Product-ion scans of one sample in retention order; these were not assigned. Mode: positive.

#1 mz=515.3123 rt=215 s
459.2479 [100] 104.1065 [37] 313.2739 [30] 146.9823 [22] 460.2496 [11] 478.3283 [6] 184.0746 [5] 216.9796 [5] 86.0955 [4] 415.2222 [4] 240.0996 [3] 479.3348 [3] 176.9929 [2]

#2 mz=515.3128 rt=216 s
459.2484 [100] 104.1064 [43] 313.2733 [27] 146.9816 [23] 460.2515 [11] 478.3292 [8] 184.0730 [4] 86.0959 [4] 216.9787 [4] 314.2770 [3] 415.2231 [3] 515.3123 [3] 449.2032 [2] 240.1015 [2]

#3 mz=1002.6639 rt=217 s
496.3392 [100] 518.3210 [80] 184.0739 [35] 104.1069 [34] 497.3410 [28] 459.2487 [25] 519.3234 [18] 991.6685 [11] 992.6735 [7] 460.2515 [6] 478.3272 [6] 520.3251 [5] 510.3569 [4] 498.3429 [4]

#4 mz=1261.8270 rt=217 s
104.1068 [100] 518.3214 [60] 1011.1522 [24] 1013.6538 [20] 1011.6495 [18] 1010.6430 [16] 496.3440 [16] 519.3263 [15] 1258.8207 [14] 510.3571 [13] 762.9745 [12] 1014.6606 [12] 459.2494 [11] 497.3427 [11]

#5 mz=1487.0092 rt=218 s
496.3404 [100] 991.6718 [45] 992.6748 [24] 497.3425 [23] 184.0741 [10] 104.1064 [7] 993.6766 [7] 498.3441 [4] 478.3273 [4] 599.4392 [3]

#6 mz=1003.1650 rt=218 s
496.3397 [100] 518.3211 [70] 104.1065 [43] 184.0744 [34] 497.3426 [31] 459.2487 [30] 519.3237 [23] 991.6718 [15] 460.2532 [8] 992.6736 [8] 498.3427 [7] 520.3294 [6] 478.3271 [6] 479.3347 [4]

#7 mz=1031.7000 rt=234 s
522.3558 [100] 510.3548 [87] 184.0741 [62] 104.1062 [41] 523.3571 [30] 544.3335 [27] 1031.6989 [27] 511.3551 [23] 485.2596 [11] 532.3325 [9] 492.3461 [8] 504.3439 [8] 545.3431 [7] 486.2612 [6]

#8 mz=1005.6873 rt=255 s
184.0739 [100] 524.3704 [87] 525.3731 [28] 526.2855 [14] 104.1067 [13] 185.0776 [7] 341.3037 [6] 482.3202 [6] 526.3686 [6] 546.3475 [6] 464.3174 [6] 506.3565 [5] 504.2976 [5] 258.1145 [4]

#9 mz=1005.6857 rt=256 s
524.3701 [100] 184.0744 [37] 525.3745 [27] 104.1057 [17] 506.3631 [6] 546.3512 [5] 487.2809 [5] 507.3623 [5] 185.0764 [4] 146.9818 [4] 547.3466 [4] 526.3720 [4] 342.3058 [3] 482.3134 [3]

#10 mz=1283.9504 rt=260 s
184.0741 [100] 524.3699 [43] 760.5850 [31] 761.5842 [15] 525.3750 [12] 1283.9470 [11] 104.1064 [9] 546.3510 [9] 185.0782 [6] 758.5658 [4] 526.3751 [4] 86.0966 [3] 198.0902 [3] 1281.9163 [3]

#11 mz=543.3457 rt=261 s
487.2784 [100] 104.1065 [33] 146.9812 [23] 341.3047 [22] 488.2837 [12] 86.0947 [4] 342.3061 [4] 506.3601 [4] 443.2553 [3] 164.9937 [3] 105.1088 [2]

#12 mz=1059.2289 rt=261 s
524.3707 [100] 546.3519 [85] 104.1058 [46] 184.0745 [35] 525.3749 [34] 487.2787 [33] 547.3560 [29] 1047.7349 [18] 488.2797 [11] 1048.7371 [7] 506.3533 [6] 538.3896 [6] 548.3589 [5] 105.1083 [5]

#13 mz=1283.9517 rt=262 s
184.0735 [100] 524.3704 [41] 760.5826 [31] 761.5868 [11] 525.3719 [11] 1283.9570 [10] 546.3503 [10] 104.1055 [9] 185.0768 [7] 506.3569 [5] 758.5645 [5] 762.5928 [4] 547.3530 [4] 759.5564 [3]

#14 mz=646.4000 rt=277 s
469.3646 [100] 470.3677 [43] 199.0224 [13] 471.3723 [8] 646.4017 [7] 165.0909 [5] 627.3824 [4] 162.9986 [3] 166.0951 [3]

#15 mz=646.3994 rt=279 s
469.3648 [100] 470.3678 [36] 199.0228 [11] 471.3689 [9] 646.4023 [6] 627.3840 [5] 184.0733 [4] 166.0959 [4] 628.3852 [4] 165.0913 [3] 181.0090 [3]

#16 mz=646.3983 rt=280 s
469.3634 [100] 470.3679 [30] 199.0223 [17] 184.0728 [9] 471.3687 [5] 646.3931 [5] 165.0927 [4] 470.1079 [4] 644.0081 [4] 107.0877 [3] 167.0831 [3] 468.3474 [3] 120.0776 [3] 212.1191 [3]

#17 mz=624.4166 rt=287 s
622.0284 [100] 165.0918 [35] 540.0064 [14] 477.9883 [6] 558.0158 [5] 393.9714 [4] 166.0956 [4] 475.9935 [4] 455.9854 [4] 413.9756 [3] 415.9735 [2] 541.0057 [2]

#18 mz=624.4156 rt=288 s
622.0286 [100] 165.0913 [32] 540.0056 [16] 558.0156 [7] 166.0950 [6] 477.9896 [6] 475.9925 [4] 393.9707 [4] 455.9885 [3] 331.9574 [3] 413.9771 [3] 415.9738 [3] 541.0126 [2]

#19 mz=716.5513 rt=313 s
184.0744 [100] 577.5237 [27] 177.1084 [15] 578.5342 [13] 503.3024 [12] 161.1228 [11] 97.1023 [10] 89.0578 [10] 224.0549 [10] 120.0820 [10] 139.1499 [10] 296.0181 [9] 455.8487 [9] 95.0818 [9]

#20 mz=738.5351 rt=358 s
184.0742 [100] 337.2520 [15] 185.0763 [12] 355.2610 [11] 480.2838 [10] 462.2691 [8] 125.0023 [7] 126.0227 [7] 735.5742 [6] 186.0810 [6] 186.0392 [6] 184.0320 [6] 184.8894 [5] 186.1561 [5]

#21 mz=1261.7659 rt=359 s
366.1400 [100] 204.0866 [67] 186.0761 [28] 367.1421 [20] 138.0546 [11] 572.5168 [11] 205.0888 [9] 368.1384 [9] 554.5052 [6] 144.0640 [6] 187.0793 [6] 126.0552 [6] 782.5620 [5] 168.0653 [5]

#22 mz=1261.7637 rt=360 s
366.1400 [100] 204.0872 [70] 186.0765 [42] 367.1432 [12] 205.0920 [8] 138.0543 [7] 368.1384 [6] 144.0662 [5] 554.5132 [4] 573.5312 [4] 168.0641 [4] 187.0778 [4] 206.0926 [4] 126.0525 [3]

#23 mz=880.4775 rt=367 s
305.9815 [100] 880.4695 [16] 104.1065 [14] 306.9798 [13] 284.0005 [13] 184.0742 [11] 307.9802 [11] 576.5051 [10] 577.5134 [8] 322.0160 [8] 265.9873 [8] 303.9907 [7] 447.2380 [7] 188.9104 [7]

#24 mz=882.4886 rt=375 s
305.9810 [100] 882.4940 [34] 306.9809 [21] 880.4812 [14] 307.9874 [10] 285.0102 [7] 283.0182 [7] 284.0080 [6] 172.1101 [6] 218.1215 [6] 273.2644 [6] 216.1551 [6] 394.2214 [6] 185.0601 [5]

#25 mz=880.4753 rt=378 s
305.9811 [100] 184.0753 [20] 880.4675 [20] 306.9861 [16] 577.5071 [12] 268.0097 [11] 146.9811 [10] 284.0035 [9] 577.5510 [8] 102.0923 [8] 303.9952 [8] 85.1054 [7] 307.9921 [7] 375.0548 [7]

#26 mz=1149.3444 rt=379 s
184.0743 [100] 780.5587 [24] 782.5656 [21] 758.5721 [17] 721.4799 [16] 781.5466 [15] 722.4730 [14] 597.4882 [12] 783.5797 [11] 146.9783 [10] 759.5760 [9] 198.0964 [8] 760.5779 [7] 783.5721 [7]

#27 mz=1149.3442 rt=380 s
184.0741 [100] 782.5674 [22] 758.5661 [19] 780.5459 [18] 781.5504 [18] 760.5823 [17] 597.4919 [15] 185.0720 [14] 722.4775 [11] 723.4877 [11] 759.5805 [11] 146.9816 [10] 761.5947 [10] 721.4782 [9]

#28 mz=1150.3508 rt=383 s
184.0745 [100] 780.5497 [28] 782.5679 [25] 146.9823 [20] 599.4918 [13] 185.0794 [12] 760.5764 [12] 575.4904 [11] 758.5754 [11] 759.5630 [10] 721.4815 [10] 781.5508 [9] 86.0948 [9] 783.5690 [9]

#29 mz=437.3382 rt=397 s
437.3394 [100] 153.0517 [24] 435.3117 [16] 326.7387 [9] 159.0717 [8] 189.0062 [8] 126.0666 [8] 154.0609 [7] 435.2526 [7]

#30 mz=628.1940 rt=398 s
355.0701 [100] 223.0642 [87] 299.0623 [84] 225.0449 [62] 285.0096 [50] 359.0276 [42] 356.0723 [37] 303.0218 [29] 286.0075 [26] 373.0804 [23] 300.0633 [23] 281.0521 [20] 167.0562 [20] 267.0010 [17]

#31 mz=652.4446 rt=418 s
218.1545 [100] 435.2997 [79] 436.3026 [24] 219.1572 [20] 437.3067 [7] 435.2280 [5] 189.1146 [3] 144.0789 [2] 220.1640 [2] 264.2710 [2] 436.1715 [2]

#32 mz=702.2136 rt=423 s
355.0695 [100] 299.0614 [69] 223.0637 [65] 359.0290 [59] 225.0443 [40] 285.0097 [36] 371.1013 [35] 356.0693 [33] 429.0878 [27] 357.0685 [27] 360.0292 [25] 341.0186 [23] 224.0638 [22] 300.0627 [19]

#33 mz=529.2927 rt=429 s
142.9393 [100] 160.9509 [12] 236.2417 [11] 119.0869 [10] 143.9404 [8] 144.9332 [5] 511.2555 [5]

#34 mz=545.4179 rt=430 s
545.4178 [100] 142.9366 [14] 142.0639 [13] 543.0932 [8] 333.1544 [8] 460.3329 [7] 520.3279 [7] 165.0931 [6] 282.2796 [6]

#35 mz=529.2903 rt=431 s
142.9391 [100] 160.9513 [20] 144.9333 [13] 226.9528 [9] 177.1414 [8] 312.2278 [8] 143.9308 [8] 106.0702 [7] 248.2189 [7] 511.2844 [5]

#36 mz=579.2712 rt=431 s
164.9201 [100] 142.9389 [53] 166.9192 [11] 182.1243 [9] 103.0403 [8] 144.9367 [8] 142.8982 [7] 160.9457 [7] 267.2896 [7] 340.3734 [7] 576.4131 [7] 546.3651 [7] 577.4681 [6] 511.2812 [5]

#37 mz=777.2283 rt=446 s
355.0706 [100] 299.0634 [59] 371.1017 [51] 359.0283 [39] 223.0635 [35] 285.0089 [34] 225.0445 [32] 357.0686 [27] 429.0877 [27] 356.0723 [27] 281.0523 [25] 373.0817 [23] 300.0589 [22] 360.0276 [22]

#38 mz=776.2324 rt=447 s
355.0701 [100] 299.0623 [80] 359.0287 [59] 223.0637 [58] 356.0704 [45] 429.0877 [34] 285.0082 [30] 281.0517 [28] 371.1000 [27] 225.0460 [26] 373.0836 [25] 341.0192 [24] 167.0543 [19] 357.0673 [18]

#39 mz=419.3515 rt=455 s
153.0545 [100] 154.0585 [14] 99.0450 [12] 125.0590 [8] 95.0082 [8] 149.0258 [8] 141.0601 [7] 292.0610 [6] 221.0578 [6] 167.0741 [5] 152.9901 [5] 417.3370 [5] 239.1732 [5] 126.0689 [5]

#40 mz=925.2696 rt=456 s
355.0706 [100] 299.0636 [54] 429.0846 [45] 371.1026 [39] 357.0679 [30] 373.0815 [29] 356.0725 [28] 359.0272 [28] 223.0669 [27] 281.0551 [20] 360.0305 [16] 225.0409 [16] 287.0106 [15] 445.1296 [15]

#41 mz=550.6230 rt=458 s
550.6266 [100] 298.3442 [15] 282.2867 [9] 414.7452 [9] 142.9411 [9] 118.0872 [8] 190.1248 [8] 278.2244 [8] 239.1484 [7] 256.2615 [7] 264.2866 [7] 215.0267 [7] 238.2531 [7] 296.2531 [5]

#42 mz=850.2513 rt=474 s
355.0693 [100] 299.0619 [62] 359.0296 [53] 223.0625 [37] 373.0823 [35] 371.1004 [32] 285.0107 [32] 357.0718 [28] 429.0878 [27] 356.0706 [24] 225.0444 [22] 372.0976 [22] 303.0193 [19] 341.0175 [18]

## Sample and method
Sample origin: Mus musculus
Acquired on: impact
Run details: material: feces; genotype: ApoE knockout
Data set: ApoE-Knockout Mice Hypoxia Antibiotics
Tags: Fecal, Mouse, Hypoxia
